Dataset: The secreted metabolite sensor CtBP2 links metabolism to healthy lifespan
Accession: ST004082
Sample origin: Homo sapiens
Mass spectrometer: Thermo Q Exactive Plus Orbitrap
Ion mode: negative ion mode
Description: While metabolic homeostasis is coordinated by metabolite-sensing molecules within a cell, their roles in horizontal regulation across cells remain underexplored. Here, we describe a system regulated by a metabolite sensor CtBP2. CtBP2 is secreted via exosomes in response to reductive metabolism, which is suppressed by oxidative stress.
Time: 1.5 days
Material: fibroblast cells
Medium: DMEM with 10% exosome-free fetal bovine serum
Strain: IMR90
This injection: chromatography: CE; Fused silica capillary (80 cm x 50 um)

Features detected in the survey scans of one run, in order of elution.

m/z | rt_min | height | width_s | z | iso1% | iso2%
456.846 | 2.75 | 9.4e3 | 5 | - | - | -
136.962 | 2.75 | 8.9e3 | 2 | - | - | -
224.916 | 2.75 | 8.0e3 | 3 | - | - | -
380.851 | 2.75 | 6.4e3 | 2 | - | - | -
478.828 | 2.75 | 6.3e3 | 4 | - | - | -
206.950 | 2.75 | 6.3e3 | 3 | - | - | -
198.918 | 2.75 | 5.2e3 | 3 | - | - | -
336.887 | 2.76 | 2.3e4 | 6 | - | - | -
276.866 | 2.76 | 7.9e3 | 4 | - | - | -
180.952 | 2.76 | 6.0e3 | 7 | - | - | -
216.928 | 2.77 | 6.6e4 | 13 | - | - | -
434.864 | 2.77 | 1.3e4 | 6 | - | - | -
214.939 | 2.77 | 1.2e4 | 4 | - | - | -
136.962 | 2.77 | 9.9e3 | 7 | - | - | -
134.973 | 2.77 | 6.2e3 | 5 | - | - | -
374.843 | 2.77 | 5.7e3 | 4 | - | - | -
314.905 | 2.78 | 2.5e4 | 15 | - | - | -
532.841 | 2.78 | 8.6e3 | 12 | - | - | -
472.820 | 2.78 | 7.5e3 | 7 | - | - | -
352.861 | 2.79 | 8.9e3 | 11 | - | - | -
108.996 | 2.81 | 2.6e4 | 5 | - | - | -
570.797 | 2.81 | 5.6e3 | 7 | - | - | -
176.936 | 2.83 | 2.4e4 | 5 | - | - | -
75.562 | 2.83 | 1.6e4 | 7 | - | - | -
450.838 | 2.83 | 7.5e3 | 12 | - | - | -
412.882 | 2.84 | 1.8e4 | 13 | - | - | -
232.902 | 2.84 | 1.6e4 | 19 | - | - | -
428.856 | 2.84 | 7.9e3 | 18 | - | - | -
194.988 | 2.85 | 5.2e3 | 24 | - | - | -
76.970 | 2.87 | 1.4e4 | 6 | - | - | -
330.879 | 2.87 | 9.4e3 | 19 | - | - | -
548.814 | 2.87 | 7.4e3 | 11 | - | - | -
94.981 | 2.88 | 3.5e4 | 3 | - | - | -
98.974 | 2.89 | 6.2e3 | 12 | - | - | -
526.833 | 2.92 | 6.0e3 | 10 | - | - | -
94.981 | 2.93 | 3.9e4 | 4 | - | - | -
682.015 | 2.93 | 1.8e4 | 20 | 1 | 18 | -
108.996 | 2.94 | 3.2e4 | 10 | - | - | -
75.562 | 2.94 | 1.7e4 | 6 | - | - | -
155.002 | 2.94 | 1.2e4 | 84 | - | - | -
510.859 | 2.94 | 1.1e4 | 11 | - | - | -
158.925 | 2.94 | 7.9e3 | 18 | - | - | -
610.800 | 2.94 | 5.9e3 | 5 | - | - | -
176.936 | 2.95 | 3.0e4 | 14 | - | - | -
608.836 | 2.95 | 6.6e3 | 10 | - | - | -
217.003 | 2.97 | 1.3e5 | 2 | 1 | 8 | 1
174.992 | 2.98 | 2.2e4 | 4 | - | - | -
254.959 | 2.98 | 1.8e4 | 4 | 1 | 9 | -
330.870 | 2.98 | 1.7e4 | 4 | - | - | -
194.938 | 2.98 | 1.4e4 | 4 | - | - | -
214.883 | 2.98 | 1.2e4 | 4 | - | - | -
428.847 | 2.98 | 1.1e4 | 5 | - | - | -
189.008 | 2.98 | 9.5e3 | 4 | - | - | -
526.824 | 2.98 | 8.1e3 | 5 | - | - | -
292.915 | 2.98 | 6.8e3 | 5 | - | - | -
450.829 | 2.98 | 5.7e3 | 4 | - | - | -
132.982 | 2.98 | 5.6e3 | 3 | - | - | -
274.904 | 2.98 | 5.3e3 | 4 | - | - | -
230.904 | 2.98 | 5.1e3 | 4 | - | - | -
73.029 | 2.99 | 1.1e4 | 104 | - | - | -
152.927 | 2.99 | 5.6e3 | 5 | - | - | -
76.970 | 3.00 | 1.4e4 | 5 | - | - | -
174.947 | 3.01 | 3.4e4 | 22 | - | - | -
75.562 | 3.03 | 1.7e4 | 7 | - | - | -
236.903 | 3.03 | 8.7e3 | 13 | - | - | -
292.923 | 3.05 | 8.8e4 | 17 | - | - | -
608.835 | 3.05 | 6.7e3 | 5 | - | - | -
390.900 | 3.06 | 3.4e4 | 15 | - | - | -
488.877 | 3.06 | 1.4e4 | 5 | - | - | -
76.970 | 3.06 | 1.3e4 | 3 | - | - | -
334.879 | 3.06 | 8.0e3 | 11 | - | - | -
512.822 | 3.06 | 7.9e3 | 5 | - | - | -
610.799 | 3.06 | 7.2e3 | 5 | - | - | -
586.854 | 3.06 | 6.4e3 | 5 | - | - | -
222.135 | 3.08 | 8.3e4 | 2 | 1 | 9 | -
260.090 | 3.08 | 1.5e4 | 2 | - | - | -
298.046 | 3.08 | 1.2e4 | 2 | - | - | -
178.960 | 3.09 | 5.9e4 | 9 | 1 | 2 | -
343.037 | 3.09 | 3.3e4 | 4 | 1 | 23 | 27
320.971 | 3.09 | 2.7e4 | 5 | 1 | 20 | 32
256.937 | 3.09 | 1.6e4 | 10 | - | - | -
157.036 | 3.09 | 1.2e4 | 8 | 1 | 14 | 20
214.927 | 3.09 | 1.1e4 | 12 | - | - | -
358.927 | 3.09 | 1.0e4 | 5 | - | - | -
152.971 | 3.09 | 9.0e3 | 10 | 1 | 17 | -
259.016 | 3.09 | 8.1e3 | 4 | - | - | -
196.970 | 3.09 | 7.1e3 | 8 | - | - | -
159.015 | 3.10 | 1.1e5 | 7 | 1 | 5 | 15
236.992 | 3.10 | 6.1e4 | 8 | - | - | -
276.937 | 3.10 | 3.1e4 | 9 | 1 | 12 | 13
301.026 | 3.10 | 2.3e4 | 5 | 1 | 27 | 33
194.982 | 3.10 | 1.7e4 | 9 | - | - | -
173.030 | 3.10 | 1.6e4 | 8 | 1 | 8 | -
160.016 | 3.10 | 1.5e4 | 7 | - | - | -
76.970 | 3.10 | 1.3e4 | 3 | - | - | -
131.020 | 3.10 | 1.0e4 | 6 | 1 | 13 | 21
273.031 | 3.10 | 6.9e3 | 5 | - | - | -
238.981 | 3.11 | 9.6e4 | 8 | 1 | 4 | 15
117.004 | 3.11 | 2.1e4 | 9 | - | - | -
239.982 | 3.11 | 1.4e4 | 8 | 1 | 16 | -
274.906 | 3.11 | 1.2e4 | 7 | 1 | 25 | -
278.961 | 3.11 | 1.0e4 | 5 | 1 | 18 | 24
194.940 | 3.11 | 7.3e3 | 8 | - | - | -
150.965 | 3.11 | 6.5e3 | 12 | - | - | -
312.904 | 3.11 | 5.8e3 | 11 | - | - | -
217.005 | 3.11 | 5.6e3 | 4 | - | - | -
336.993 | 3.11 | 5.2e3 | 5 | - | - | -
198.905 | 3.12 | 2.8e4 | 12 | 1 | 15 | -
258.926 | 3.12 | 2.5e4 | 10 | 1 | 14 | 13
216.916 | 3.12 | 1.3e4 | 5 | 1 | 22 | -
294.982 | 3.12 | 6.5e3 | 11 | 1 | 23 | 27
260.963 | 3.12 | 6.0e3 | 6 | - | - | -
336.874 | 3.12 | 5.3e3 | 7 | - | - | -
202.028 | 3.13 | 6.6e4 | 5 | 1 | 18 | -
316.890 | 3.13 | 5.8e3 | 6 | - | - | -
372.883 | 3.13 | 5.8e3 | 6 | - | - | -
236.951 | 3.13 | 5.4e3 | 4 | - | - | -
316.917 | 3.13 | 5.4e3 | 6 | - | - | -
532.816 | 3.13 | 5.4e3 | 6 | - | - | -
434.839 | 3.14 | 8.5e3 | 6 | - | - | -
180.958 | 3.14 | 8.2e3 | 9 | - | - | -
237.993 | 3.14 | 7.1e3 | 8 | - | - | -
179.961 | 3.14 | 6.9e3 | 9 | - | - | -
314.893 | 3.16 | 3.4e4 | 14 | 1 | 16 | -
75.562 | 3.16 | 1.6e4 | 5 | - | - | -
141.017 | 3.17 | 3.7e4 | 7 | - | - | -
108.996 | 3.17 | 2.9e4 | 10 | - | - | -
76.970 | 3.17 | 1.5e4 | 8 | - | - | -
216.916 | 3.17 | 1.4e4 | 10 | - | - | -
234.926 | 3.17 | 1.2e4 | 12 | - | - | -
296.882 | 3.17 | 7.6e3 | 12 | - | - | -
314.905 | 3.17 | 5.3e3 | 5 | - | - | -
200.903 | 3.17 | 5.3e3 | 6 | - | - | -
195.077 | 3.19 | 1.2e5 | 2 | - | - | -
331.010 | 3.19 | 4.6e4 | 2 | - | - | -
548.933 | 3.19 | 5.9e3 | 2 | - | - | -
75.562 | 3.21 | 1.6e4 | 4 | - | - | -
412.869 | 3.24 | 2.5e4 | 11 | 1 | 19 | 14
159.015 | 3.25 | 4.5e4 | 7 | - | - | -
94.981 | 3.26 | 4.0e4 | 4 | - | - | -
176.936 | 3.26 | 2.7e4 | 5 | - | - | -
608.823 | 3.26 | 7.8e3 | 15 | - | - | -
510.846 | 3.29 | 1.7e4 | 14 | - | - | -
94.981 | 3.30 | 3.6e4 | 3 | - | - | -
176.936 | 3.34 | 3.1e4 | 6 | - | - | -
216.928 | 3.34 | 1.5e4 | 6 | - | - | -
314.905 | 3.34 | 9.0e3 | 26 | - | - | -
254.913 | 3.34 | 5.5e3 | 21 | - | - | -
94.981 | 3.36 | 3.6e4 | 3 | - | - | -
75.562 | 3.37 | 1.7e4 | 13 | - | - | -
174.947 | 3.38 | 3.6e4 | 12 | - | - | -
108.996 | 3.38 | 3.1e4 | 6 | - | - | -
108.996 | 3.40 | 2.8e4 | 2 | - | - | -
352.890 | 3.40 | 5.6e3 | 20 | - | - | -
94.981 | 3.42 | 3.8e4 | 6 | - | - | -
412.882 | 3.42 | 1.0e4 | 22 | - | - | -
76.970 | 3.44 | 1.5e4 | 12 | - | - | -
608.836 | 3.44 | 5.7e3 | 16 | - | - | -
141.017 | 3.45 | 2.1e4 | 41 | - | - | -
94.981 | 3.51 | 3.9e4 | 3 | - | - | -
238.981 | 3.51 | 7.3e3 | 4 | - | - | -
176.936 | 3.51 | 3.7e4 | 3 | - | - | -
76.970 | 3.51 | 1.5e4 | 6 | - | - | -
432.856 | 3.51 | 7.5e3 | 18 | - | - | -
236.903 | 3.52 | 1.0e4 | 21 | - | - | -
96.960 | 3.55 | 7.8e3 | 4 | - | - | -
94.981 | 3.56 | 4.0e4 | 5 | - | - | -
292.923 | 3.57 | 1.2e5 | 22 | 1 | 1 | -
176.936 | 3.57 | 3.5e4 | 4 | - | - | -
108.996 | 3.57 | 3.4e4 | 3 | - | - | -
512.822 | 3.57 | 2.0e4 | 17 | - | - | -
75.562 | 3.57 | 1.8e4 | 9 | - | - | -
311.168 | 3.57 | 9.7e3 | 109 | - | - | -
510.859 | 3.57 | 8.0e3 | 19 | - | - | -
488.877 | 3.57 | 2.8e4 | 18 | - | - | -
610.799 | 3.57 | 2.2e4 | 13 | - | - | -
334.879 | 3.57 | 1.2e4 | 20 | - | - | -
390.900 | 3.58 | 6.2e4 | 20 | - | - | -
586.854 | 3.58 | 1.3e4 | 17 | - | - | -
166.066 | 3.58 | 5.8e3 | 66 | - | - | -
94.981 | 3.59 | 3.7e4 | 4 | - | - | -
243.075 | 3.61 | 2.1e5 | 2 | 1 | 7 | -
291.204 | 3.61 | 7.6e4 | 2 | - | - | -
241.086 | 3.61 | 4.1e4 | 2 | - | - | -
682.015 | 3.61 | 3.4e4 | 3 | - | - | -
683.111 | 3.61 | 1.6e4 | 2 | - | - | -
227.101 | 3.61 | 7.6e3 | 2 | - | - | -
281.031 | 3.61 | 6.4e3 | 2 | - | - | -
363.034 | 3.61 | 5.1e3 | 2 | - | - | -
146.101 | 3.62 | 1.3e5 | 2 | 1 | 7 | -
265.057 | 3.62 | 2.2e4 | 2 | - | - | -
683.009 | 3.62 | 1.6e4 | 2 | - | - | -
98.974 | 3.62 | 7.7e3 | 33 | - | - | -
537.005 | 3.62 | 7.0e3 | 2 | - | - | -
363.021 | 3.62 | 5.9e3 | 2 | - | - | -
159.114 | 3.63 | 1.2e5 | 2 | 1 | 8 | -
257.091 | 3.63 | 8.6e3 | 2 | - | - | -
75.562 | 3.64 | 1.7e4 | 5 | - | - | -
144.992 | 3.64 | 5.1e3 | 31 | - | - | -
176.936 | 3.64 | 3.1e4 | 3 | - | - | -
76.970 | 3.64 | 1.4e4 | 6 | - | - | -
108.996 | 3.65 | 3.2e4 | 7 | - | - | -
325.134 | 3.66 | 1.1e4 | 2 | - | - | -
265.113 | 3.66 | 8.4e3 | 2 | - | - | -
271.081 | 3.67 | 2.1e5 | 2 | 1 | 6 | -
131.082 | 3.67 | 1.5e5 | 3 | 1 | 6 | -
445.193 | 3.67 | 1.3e5 | 2 | 1 | 13 | -
543.169 | 3.67 | 8.9e4 | 2 | 1 | 9 | -
347.216 | 3.67 | 7.9e4 | 2 | - | - | -
369.058 | 3.67 | 7.3e4 | 2 | 1 | 7 | 2
174.108 | 3.67 | 6.1e4 | 2 | - | - | -
619.304 | 3.67 | 5.6e4 | 2 | - | - | -
467.035 | 3.67 | 5.3e4 | 3 | 1 | 7 | 4
641.146 | 3.67 | 4.1e4 | 2 | 1 | 16 | -
815.258 | 3.67 | 1.9e4 | 2 | - | - | -
174.101 | 3.67 | 1.5e4 | 2 | - | - | -
739.123 | 3.67 | 1.3e4 | 2 | - | - | -
293.063 | 3.67 | 1.1e4 | 2 | - | - | -
156.078 | 3.67 | 1.0e4 | 2 | - | - | -
269.092 | 3.67 | 7.2e3 | 2 | - | - | -
255.107 | 3.67 | 5.5e3 | 2 | - | - | -
662.988 | 3.69 | 9.5e3 | 4 | - | - | -
342.143 | 3.70 | 8.8e3 | 2 | - | - | -
230.151 | 3.70 | 8.6e3 | 2 | - | - | -
229.059 | 3.70 | 6.4e3 | 2 | - | - | -
98.974 | 3.70 | 6.4e3 | 6 | - | - | -
440.120 | 3.70 | 5.3e3 | 3 | - | - | -
304.188 | 3.70 | 1.1e4 | 2 | - | - | -
176.936 | 3.73 | 3.5e4 | 9 | - | - | -
334.879 | 3.73 | 1.1e4 | 4 | - | - | -
432.856 | 3.73 | 5.9e3 | 4 | - | - | -
94.981 | 3.74 | 4.6e4 | 10 | - | - | -
75.562 | 3.74 | 1.7e4 | 9 | - | - | -
108.996 | 3.76 | 3.0e4 | 5 | - | - | -
201.136 | 3.76 | 5.4e3 | 2 | - | - | -
76.970 | 3.77 | 1.7e4 | 10 | - | - | -
108.996 | 3.77 | 3.7e4 | 8 | - | - | -
608.836 | 3.79 | 5.7e3 | 16 | - | - | -
432.856 | 3.80 | 7.7e3 | 12 | - | - | -
94.981 | 3.81 | 4.1e4 | 3 | - | - | -
314.905 | 3.81 | 7.8e3 | 25 | - | - | -
414.845 | 3.83 | 6.0e3 | 12 | - | - | -
254.913 | 3.83 | 5.8e3 | 20 | - | - | -
510.859 | 3.84 | 6.6e3 | 16 | - | - | -
108.996 | 3.85 | 3.2e4 | 7 | - | - | -
76.970 | 3.86 | 1.7e4 | 4 | - | - | -
98.974 | 3.86 | 7.7e3 | 12 | - | - | -
334.223 | 3.89 | 7.8e4 | 3 | 1 | 18 | -
237.099 | 3.89 | 7.5e3 | 2 | - | - | -
274.202 | 3.89 | 7.3e3 | 2 | - | - | -
176.936 | 3.90 | 3.6e4 | 7 | - | - | -
610.799 | 3.93 | 2.4e4 | 12 | 1 | 7 | 8
512.822 | 3.93 | 2.0e4 | 12 | - | - | -
96.960 | 3.93 | 9.0e3 | 2 | - | - | -
488.877 | 3.94 | 3.1e4 | 16 | - | - | -
586.854 | 3.94 | 1.7e4 | 15 | - | - | -
421.123 | 3.97 | 2.3e5 | 2 | 1 | 13 | -
519.099 | 3.97 | 7.8e4 | 2 | 1 | 14 | -
617.076 | 3.97 | 5.3e4 | 2 | 1 | 14 | -
715.053 | 3.97 | 3.1e4 | 2 | 1 | 13 | -
813.030 | 3.97 | 1.1e4 | 2 | - | - | -
443.104 | 3.97 | 6.3e3 | 2 | - | - | -
108.996 | 3.99 | 3.2e4 | 5 | - | - | -
75.562 | 4.00 | 1.7e4 | 9 | - | - | -
176.936 | 4.01 | 3.3e4 | 3 | - | - | -
510.859 | 4.01 | 7.1e3 | 7 | - | - | -
512.822 | 4.02 | 2.0e4 | 6 | - | - | -
236.903 | 4.02 | 1.1e4 | 20 | - | - | -
414.845 | 4.02 | 6.0e3 | 6 | - | - | -
683.267 | 4.03 | 9.6e3 | 3 | 1 | 36 | -
174.947 | 4.04 | 4.0e4 | 4 | - | - | -
610.799 | 4.04 | 2.6e4 | 5 | - | - | -
543.364 | 4.04 | 7.0e3 | 2 | - | - | -
194.946 | 4.05 | 2.5e5 | 54 | - | - | -
94.981 | 4.05 | 4.6e4 | 3 | - | - | -
176.936 | 4.05 | 3.9e4 | 14 | - | - | -
586.854 | 4.05 | 1.8e4 | 5 | - | - | -
76.970 | 4.05 | 1.5e4 | 12 | - | - | -
96.968 | 4.07 | 6.5e3 | 12 | - | - | -
80.963 | 4.07 | 6.4e3 | 10 | - | - | -
120.066 | 4.08 | 2.6e4 | 2 | - | - | -
609.951 | 4.08 | 1.3e4 | 2 | - | - | -
218.043 | 4.08 | 9.6e3 | 2 | - | - | -
707.927 | 4.08 | 7.0e3 | 4 | - | - | -
108.996 | 4.09 | 3.5e4 | 3 | - | - | -
583.175 | 4.10 | 2.0e5 | 2 | 1 | 20 | 4
681.152 | 4.10 | 7.0e4 | 2 | 1 | 23 | 5
779.129 | 4.10 | 4.5e4 | 2 | 1 | 21 | 5
877.107 | 4.10 | 2.3e4 | 2 | 1 | 18 | -
730.140 | 4.10 | 8.7e3 | 2 | - | - | -
975.084 | 4.10 | 5.7e3 | 2 | - | - | -
75.562 | 4.11 | 1.7e4 | 6 | - | - | -
307.151 | 4.11 | 7.9e3 | 3 | - | - | -
76.970 | 4.14 | 1.5e4 | 5 | - | - | -
108.996 | 4.15 | 3.2e4 | 3 | - | - | -
94.981 | 4.15 | 4.3e4 | 6 | - | - | -
352.890 | 4.15 | 5.3e3 | 36 | - | - | -
94.981 | 4.21 | 4.6e4 | 4 | - | - | -
108.996 | 4.21 | 4.0e4 | 7 | - | - | -
434.239 | 4.21 | 2.9e4 | 2 | - | - | -
174.947 | 4.21 | 4.0e4 | 13 | - | - | -
76.970 | 4.21 | 1.6e4 | 9 | - | - | -
586.854 | 4.22 | 1.7e4 | 27 | - | - | -
334.879 | 4.24 | 1.6e4 | 27 | - | - | -
98.974 | 4.25 | 7.5e3 | 18 | - | - | -
527.209 | 4.26 | 2.3e4 | 2 | 1 | 16 | -
467.188 | 4.26 | 1.9e4 | 2 | - | - | -
565.165 | 4.26 | 1.8e4 | 2 | - | - | -
663.141 | 4.26 | 7.3e3 | 2 | - | - | -
108.996 | 4.28 | 3.4e4 | 3 | - | - | -
432.856 | 4.28 | 9.2e3 | 27 | - | - | -
414.845 | 4.28 | 7.0e3 | 20 | - | - | -
512.823 | 4.29 | 2.3e4 | 27 | - | - | -
96.960 | 4.30 | 8.2e3 | 3 | - | - | -
98.974 | 4.30 | 7.2e3 | 6 | - | - | -
608.836 | 4.30 | 5.4e3 | 28 | - | - | -
216.135 | 4.34 | 2.6e4 | 2 | - | - | -
314.112 | 4.34 | 5.5e3 | 3 | - | - | -
94.981 | 4.35 | 4.3e4 | 8 | - | - | -
76.970 | 4.35 | 1.5e4 | 7 | - | - | -
325.184 | 4.35 | 8.3e3 | 54 | - | - | -
244.141 | 4.35 | 8.1e3 | 2 | - | - | -
292.923 | 4.37 | 1.4e5 | 53 | - | - | -
488.877 | 4.37 | 3.4e4 | 20 | - | - | -
158.925 | 4.37 | 1.1e4 | 53 | - | - | -
684.830 | 4.37 | 5.8e3 | 20 | - | - | -
610.799 | 4.38 | 3.1e4 | 20 | - | - | -
390.900 | 4.39 | 7.1e4 | 28 | - | - | -
94.981 | 4.39 | 3.7e4 | 2 | - | - | -
236.903 | 4.39 | 1.1e4 | 18 | - | - | -
98.974 | 4.39 | 6.5e3 | 2 | - | - | -
196.951 | 4.40 | 5.4e3 | 28 | - | - | -
380.167 | 4.40 | 9.1e3 | 3 | 1 | 20 | -
94.981 | 4.41 | 4.2e4 | 3 | - | - | -
75.562 | 4.41 | 1.8e4 | 11 | - | - | -
394.183 | 4.44 | 1.2e4 | 3 | - | - | -
134.047 | 4.45 | 5.7e4 | 2 | 1 | 6 | -
356.103 | 4.45 | 4.4e4 | 3 | 1 | 11 | 4
394.059 | 4.45 | 2.6e4 | 2 | 1 | 12 | -
593.083 | 4.45 | 2.3e4 | 3 | 1 | 13 | -
691.060 | 4.45 | 1.7e4 | 3 | 1 | 20 | -
397.130 | 4.45 | 1.5e4 | 3 | 1 | 13 | -
296.082 | 4.45 | 1.0e4 | 3 | - | - | -
789.037 | 4.45 | 1.0e4 | 3 | 1 | 22 | -
495.107 | 4.45 | 7.8e3 | 2 | - | - | -
556.236 | 4.46 | 2.0e4 | 2 | 1 | 32 | -
654.213 | 4.46 | 6.8e3 | 2 | 1 | 32 | -
98.974 | 4.46 | 6.7e3 | 4 | - | - | -
258.182 | 4.47 | 2.5e4 | 3 | 1 | 12 | -
244.167 | 4.47 | 1.5e4 | 2 | - | - | -
356.159 | 4.47 | 6.1e3 | 2 | - | - | -
286.188 | 4.47 | 1.9e4 | 3 | 1 | 15 | -
272.173 | 4.47 | 7.5e3 | 3 | - | - | -
216.135 | 4.47 | 7.0e3 | 2 | - | - | -
202.120 | 4.47 | 5.1e3 | 3 | - | - | -
174.947 | 4.49 | 4.2e4 | 13 | - | - | -
232.130 | 4.49 | 6.4e3 | 2 | - | - | -
259.141 | 4.49 | 5.5e3 | 2 | - | - | -
255.233 | 4.50 | 2.2e4 | 110 | 1 | 19 | -
221.025 | 4.50 | 8.0e3 | 110 | - | - | -
94.981 | 4.52 | 4.4e4 | 6 | - | - | -
98.974 | 4.52 | 6.6e3 | 6 | - | - | -
443.262 | 4.53 | 5.2e3 | 3 | - | - | -
176.936 | 4.53 | 3.8e4 | 7 | - | - | -
73.029 | 4.53 | 1.1e4 | 40 | - | - | -
598.282 | 4.53 | 6.1e3 | 3 | - | - | -
75.562 | 4.54 | 1.8e4 | 4 | - | - | -
283.264 | 4.54 | 1.3e4 | 25 | 1 | 25 | -
101.024 | 4.59 | 7.8e4 | 3 | - | - | -
241.055 | 4.59 | 2.8e4 | 2 | - | - | -
241.099 | 4.60 | 9.5e4 | 2 | - | - | -
366.158 | 4.60 | 4.3e4 | 5 | - | - | -
363.081 | 4.60 | 1.9e4 | 2 | - | - | -
71.013 | 4.60 | 2.7e4 | 2 | - | - | -
383.156 | 4.60 | 1.4e4 | 3 | - | - | -
181.077 | 4.62 | 1.7e5 | 4 | - | - | -
181.096 | 4.62 | 1.5e5 | 3 | - | - | -
181.063 | 4.62 | 1.1e5 | 3 | - | - | -
181.078 | 4.62 | 1.1e5 | 4 | - | - | -
181.080 | 4.62 | 7.1e4 | 4 | - | - | -
312.141 | 4.62 | 5.9e4 | 5 | - | - | -
90.789 | 4.62 | 5.1e4 | 5 | - | - | -
227.077 | 4.63 | 3.6e5 | 2 | - | - | -
179.056 | 4.63 | 3.6e5 | 4 | - | - | -
345.140 | 4.63 | 3.3e5 | 2 | - | - | -
357.104 | 4.63 | 3.1e5 | 2 | - | - | -
341.109 | 4.63 | 2.6e5 | 3 | 1 | 12 | -
195.051 | 4.63 | 2.5e5 | 3 | - | - | -
223.082 | 4.63 | 2.5e5 | 2 | - | - | -
325.114 | 4.63 | 2.4e5 | 2 | 1 | 20 | -
317.072 | 4.63 | 2.3e5 | 3 | - | - | -
239.077 | 4.63 | 2.2e5 | 3 | - | - | -
375.114 | 4.63 | 2.1e5 | 5 | - | - | -
253.056 | 4.63 | 1.7e5 | 3 | - | - | -
315.093 | 4.63 | 1.7e5 | 3 | - | - | -
355.088 | 4.63 | 1.7e5 | 4 | - | - | -
331.124 | 4.63 | 1.6e5 | 3 | - | - | -
329.109 | 4.63 | 1.6e5 | 3 | - | - | -
299.098 | 4.63 | 1.6e5 | 3 | - | - | -
343.088 | 4.63 | 1.6e5 | 2 | - | - | -
